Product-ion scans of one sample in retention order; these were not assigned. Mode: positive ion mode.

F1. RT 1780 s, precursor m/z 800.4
684.5:26.3 | 686.0:18.7 | 698.1:14.2 | 726.9:9.7 | 730.9:8.1 | 732.0:16.7 | 735.9:47.0 | 781.6:6.9 | 786.2:14.9 | 800.2:100.0

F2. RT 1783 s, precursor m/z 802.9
355.9:25.2 | 523.0:13.7 | 559.7:20.4 | 673.2:15.5 | 715.1:21.1 | 771.1:20.1 | 772.1:100.0 | 785.9:55.3 | 792.8:45.0 | 802.9:80.6

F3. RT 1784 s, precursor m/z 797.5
519.3:61.5 | 668.3:27.4 | 678.0:100.0 | 685.1:69.1 | 723.5:48.1 | 753.7:36.8 | 762.7:74.9 | 797.6:15.4

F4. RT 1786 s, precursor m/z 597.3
186.6:9.4 | 242.6:28.5 | 298.5:55.2 | 305.5:10.4 | 353.6:11.0 | 354.6:100.0 | 402.1:9.9 | 409.9:13.7 | 410.7:28.0 | 417.2:11.7 | 418.0:17.7 | 466.7:79.6 | 484.2:25.1 | 485.0:46.6 | 541.2:59.6 | 578.9:99.8 | 580.0:21.4 | 595.6:15.3

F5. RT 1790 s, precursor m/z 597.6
186.5:10.8 | 242.5:10.3 | 298.0:35.2 | 298.9:20.9 | 353.3:8.4 | 354.4:46.3 | 355.4:12.1 | 361.7:10.1 | 372.4:9.0 | 410.0:12.3 | 410.9:19.9 | 417.7:14.8 | 466.6:34.1 | 484.2:16.9 | 485.0:32.4 | 541.2:100.0 | 579.0:70.7 | 580.0:19.1

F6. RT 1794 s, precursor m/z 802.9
357.1:13.9 | 461.4:15.8 | 492.9:41.6 | 524.4:13.6 | 535.8:25.1 | 549.9:37.0 | 561.6:27.8 | 607.0:24.0 | 608.1:61.5 | 644.0:61.3 | 666.0:39.1 | 677.8:20.7 | 729.0:13.2 | 730.0:13.7 | 755.3:5.4 | 758.3:17.3 | 770.3:14.0 | 803.1:100.0

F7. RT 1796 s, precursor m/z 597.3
242.5:48.1 | 278.7:12.3 | 298.3:38.1 | 353.6:12.2 | 354.5:66.0 | 372.3:11.4 | 401.9:14.2 | 410.4:37.2 | 417.4:20.8 | 466.2:13.6 | 466.8:37.1 | 483.9:12.9 | 484.8:13.1 | 485.4:13.5 | 541.2:51.4 | 578.9:100.0 | 579.9:19.9 | 594.8:11.8

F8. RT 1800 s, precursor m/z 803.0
401.7:22.1 | 472.6:36.4 | 473.6:11.8 | 539.3:17.4 | 605.9:10.7 | 668.9:38.3 | 671.2:13.4 | 675.4:3.4 | 676.7:7.3 | 691.0:27.4 | 713.9:22.9 | 729.0:18.7 | 734.5:29.2 | 765.5:25.2 | 803.0:100.0

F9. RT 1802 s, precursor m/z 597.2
186.4:15.0 | 242.3:24.6 | 298.5:52.1 | 353.6:11.7 | 354.6:76.4 | 361.7:13.4 | 372.0:16.3 | 410.5:30.0 | 440.6:13.9 | 448.5:11.9 | 466.7:73.0 | 484.1:11.5 | 485.1:33.0 | 541.1:72.4 | 541.8:10.2 | 578.9:100.0 | 580.0:33.0 | 595.3:17.6

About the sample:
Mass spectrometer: LCQ Advantage
Sample: treatment: taurolithocholic acid (TLCA); run type: medium control
Data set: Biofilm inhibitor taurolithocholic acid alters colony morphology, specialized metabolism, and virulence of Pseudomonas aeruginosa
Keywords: Bile acids, biofilms, taurolithocholic acid
